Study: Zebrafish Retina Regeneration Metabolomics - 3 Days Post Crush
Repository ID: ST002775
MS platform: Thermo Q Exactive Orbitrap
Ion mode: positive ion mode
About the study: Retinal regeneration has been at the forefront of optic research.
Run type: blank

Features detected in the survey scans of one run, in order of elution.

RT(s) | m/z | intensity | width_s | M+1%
351 | 144.979 | 3.2e4 | 28 | -
352 | 479.097 | 6.8e4 | 7 | -
352 | 190.988 | 5.4e4 | 38 | -
352 | 174.112 | 4.9e4 | 24 | -
352 | 468.027 | 4.5e4 | 6 | -
352 | 223.938 | 4.4e4 | 38 | -
352 | 158.096 | 4.4e4 | 69 | -
352 | 99.056 | 3.3e4 | 8 | -
353 | 764.138 | 7.9e4 | 4 | -
353 | 447.043 | 7.8e4 | 6 | -
353 | 187.057 | 7.7e4 | 10 | -
353 | 120.957 | 7.3e4 | 25 | -
353 | 271.081 | 6.3e4 | 4 | -
353 | 254.980 | 5.9e4 | 23 | -
353 | 194.102 | 5.4e4 | 37 | -
353 | 231.084 | 4.7e4 | 38 | -
353 | 156.113 | 4.3e4 | 64 | -
353 | 132.065 | 4.2e4 | 23 | -
353 | 242.284 | 4.0e4 | 29 | -
353 | 118.094 | 3.7e4 | 157 | -
353 | 190.004 | 3.6e4 | 7 | -
353 | 214.988 | 3.5e4 | 28 | -
355 | 143.081 | 7.6e4 | 8 | -
355 | 133.965 | 7.4e4 | 13 | -
355 | 763.140 | 7.1e4 | 4 | -
355 | 162.076 | 6.6e4 | 6 | -
355 | 308.279 | 5.5e4 | 29 | -
355 | 211.552 | 5.5e4 | 6 | -
355 | 459.063 | 5.1e4 | 5 | -
355 | 160.097 | 4.6e4 | 53 | -
355 | 302.923 | 4.5e4 | 9 | -
355 | 217.101 | 4.4e4 | 711 | -
355 | 123.080 | 4.4e4 | 63 | -
355 | 191.127 | 4.1e4 | 75 | -
355 | 111.055 | 4.0e4 | 79 | -
355 | 371.100 | 3.9e4 | 24 | -
355 | 135.117 | 3.9e4 | 160 | -
355 | 195.138 | 3.7e4 | 93 | -
356 | 134.081 | 6.4e4 | 10 | -
356 | 447.107 | 5.7e4 | 6 | -
356 | 194.969 | 5.1e4 | 10 | -
356 | 142.086 | 4.5e4 | 45 | -
356 | 120.056 | 4.2e4 | 12 | -
356 | 224.185 | 4.0e4 | 24 | -
356 | 199.095 | 3.9e4 | 74 | -
356 | 172.141 | 3.8e4 | 64 | -
356 | 237.184 | 3.6e4 | 43 | -
356 | 115.088 | 3.4e4 | 7 | -
357 | 114.111 | 7.1e4 | 57 | -
357 | 117.970 | 6.8e4 | 17 | -
357 | 114.983 | 6.0e4 | 14 | -
357 | 153.967 | 5.9e4 | 12 | -
357 | 116.986 | 5.6e4 | 69 | -
357 | 226.159 | 4.7e4 | 40 | -
357 | 241.025 | 4.0e4 | 10 | -
357 | 288.224 | 3.9e4 | 12 | -
358 | 174.991 | 6.0e4 | 19 | -
358 | 180.159 | 3.8e4 | 8 | -
358 | 103.095 | 3.7e4 | 16 | -
359 | 267.936 | 7.8e4 | 13 | -
359 | 253.920 | 7.3e4 | 12 | -
359 | 338.869 | 6.2e4 | 25 | -
359 | 251.944 | 5.6e4 | 9 | -
359 | 261.973 | 5.3e4 | 9 | -
359 | 131.162 | 4.0e4 | 18 | -
359 | 196.126 | 4.0e4 | 93 | -
359 | 197.117 | 3.7e4 | 180 | -
359 | 289.037 | 3.6e4 | 5 | -
360 | 158.964 | 5.7e4 | 12 | -
360 | 216.951 | 5.1e4 | 7 | -
360 | 240.975 | 4.2e4 | 7 | -
360 | 226.951 | 3.7e4 | 12 | -
360 | 279.902 | 3.4e4 | 13 | -
361 | 153.063 | 8.1e4 | 16 | -
361 | 162.907 | 4.3e4 | 15 | -
361 | 193.981 | 3.9e4 | 7 | -
362 | 80.948 | 5.1e4 | 15 | -
362 | 185.933 | 4.5e4 | 9 | -
362 | 165.091 | 3.5e4 | 30 | -
363 | 115.088 | 3.9e4 | 31 | -
363 | 300.884 | 3.7e4 | 14 | -
363 | 183.080 | 3.5e4 | 18 | -
363 | 234.950 | 3.0e4 | 10 | -
363 | 195.138 | 3.0e4 | 8 | -
363 | 150.091 | 2.8e4 | 12 | -
364 | 185.117 | 7.4e4 | 382 | -
364 | 107.967 | 6.8e4 | 15 | -
364 | 114.094 | 6.3e4 | 37 | -
364 | 160.097 | 3.2e4 | 29 | -
365 | 308.242 | 3.6e4 | 14 | -
365 | 189.069 | 3.4e4 | 10 | -
365 | 281.952 | 2.8e4 | 6 | -
365 | 136.076 | 2.7e4 | 12 | -
366 | 104.993 | 5.6e4 | 43 | -
366 | 95.086 | 3.1e4 | 14 | -
366 | 199.096 | 3.0e4 | 9 | -
366 | 350.326 | 2.7e4 | 12 | -
367 | 391.143 | 6.5e4 | 5 | -
367 | 247.060 | 4.3e4 | 4 | -
368 | 127.050 | 3.8e4 | 9 | -
368 | 130.055 | 3.7e4 | 22 | -
368 | 102.055 | 3.1e4 | 14 | -
369 | 152.091 | 3.5e4 | 4 | -
370 | 225.184 | 4.0e4 | 18 | -
370 | 360.149 | 3.0e4 | 8 | -
370 | 80.050 | 2.9e4 | 12 | -
371 | 379.006 | 5.7e4 | 12 | -
371 | 152.070 | 4.7e4 | 40 | -
371 | 146.117 | 3.7e4 | 4 | -
371 | 195.174 | 3.5e4 | 17 | -
371 | 198.185 | 3.0e4 | 6 | -
372 | 124.937 | 7.0e4 | 19 | -
372 | 240.924 | 4.5e4 | 12 | -
372 | 132.065 | 2.7e4 | 6 | -
373 | 120.066 | 6.2e4 | 19 | -
373 | 84.045 | 3.9e4 | 25 | -
373 | 209.190 | 3.5e4 | 8 | -
374 | 382.865 | 7.8e4 | 12 | -
374 | 106.050 | 6.2e4 | 6 | -
374 | 284.888 | 5.0e4 | 14 | -
374 | 348.978 | 4.6e4 | 36 | -
374 | 242.284 | 4.0e4 | 7 | -
374 | 168.096 | 3.9e4 | 20 | -
374 | 206.055 | 3.7e4 | 27 | -
374 | 237.225 | 3.7e4 | 22 | -
375 | 238.952 | 6.6e4 | 20 | -
375 | 180.107 | 4.2e4 | 9 | -
375 | 170.012 | 4.0e4 | 4 | -
375 | 274.900 | 3.8e4 | 10 | -
375 | 218.936 | 3.8e4 | 15 | -
375 | 136.931 | 3.4e4 | 16 | -
375 | 376.848 | 2.9e4 | 8 | -
377 | 195.930 | 7.6e4 | 17 | -
377 | 196.928 | 5.7e4 | 22 | -
377 | 125.071 | 4.2e4 | 74 | -
377 | 110.071 | 3.9e4 | 68 | -
377 | 354.866 | 3.8e4 | 7 | -
377 | 268.104 | 3.5e4 | 14 | -
377 | 190.004 | 3.4e4 | 8 | -
377 | 221.138 | 2.7e4 | 6 | -
378 | 293.907 | 5.4e4 | 14 | -
378 | 278.931 | 3.9e4 | 9 | -
378 | 264.915 | 3.5e4 | 12 | -
378 | 349.962 | 3.5e4 | 9 | -
378 | 172.141 | 3.1e4 | 13 | -
378 | 238.902 | 2.8e4 | 17 | -
379 | 236.906 | 7.8e4 | 19 | -
379 | 182.078 | 7.7e4 | 6 | -
379 | 195.968 | 7.4e4 | 20 | -
379 | 294.905 | 5.0e4 | 14 | -
379 | 214.938 | 4.9e4 | 19 | -
379 | 316.886 | 4.8e4 | 15 | -
379 | 274.862 | 4.5e4 | 10 | -
379 | 258.888 | 4.4e4 | 15 | -
379 | 94.066 | 3.4e4 | 27 | -
379 | 297.916 | 3.3e4 | 9 | -
379 | 233.959 | 3.1e4 | 10 | -
380 | 213.941 | 5.3e4 | 20 | -
380 | 237.904 | 4.7e4 | 16 | -
380 | 546.487 | 4.6e4 | 28 | -
381 | 344.953 | 5.4e4 | 19 | -
381 | 316.188 | 5.1e4 | 40 | -
382 | 114.094 | 5.6e4 | 12 | -
383 | 166.963 | 7.4e4 | 43 | -
383 | 145.979 | 6.3e4 | 70 | -
383 | 181.144 | 4.6e4 | 64 | -
383 | 277.933 | 4.1e4 | 16 | -
383 | 234.950 | 4.1e4 | 6 | -
383 | 115.088 | 3.9e4 | 27 | -
383 | 248.965 | 3.5e4 | 17 | -
383 | 88.051 | 2.8e4 | 9 | -
384 | 272.862 | 5.9e4 | 16 | -
384 | 207.989 | 5.1e4 | 35 | -
384 | 266.938 | 4.0e4 | 31 | -
384 | 154.122 | 3.0e4 | 6 | -
384 | 103.087 | 2.9e4 | 12 | -
384 | 144.102 | 2.8e4 | 17 | -
385 | 180.978 | 5.5e4 | 36 | -
385 | 275.933 | 5.3e4 | 25 | -
385 | 102.055 | 3.7e4 | 8 | -
385 | 261.917 | 3.3e4 | 13 | -
385 | 308.242 | 2.9e4 | 13 | -
385 | 181.158 | 2.6e4 | 5 | -
386 | 163.123 | 3.4e4 | 15 | -
387 | 88.022 | 3.0e4 | 36 | -
387 | 199.096 | 3.0e4 | 12 | -
388 | 234.028 | 7.9e4 | 12 | -
388 | 220.891 | 7.5e4 | 19 | -
388 | 291.906 | 6.2e4 | 18 | -
388 | 169.145 | 5.4e4 | 15 | -
388 | 130.056 | 3.7e4 | 15 | -
388 | 413.265 | 3.6e4 | 6 | -
388 | 137.056 | 3.5e4 | 18 | -
388 | 236.112 | 2.8e4 | 9 | -
389 | 335.125 | 7.5e4 | 77 | -
389 | 256.889 | 5.5e4 | 29 | -
389 | 232.917 | 4.3e4 | 19 | -
389 | 206.165 | 4.0e4 | 20 | -
389 | 225.185 | 3.6e4 | 21 | -
389 | 172.058 | 2.9e4 | 12 | -
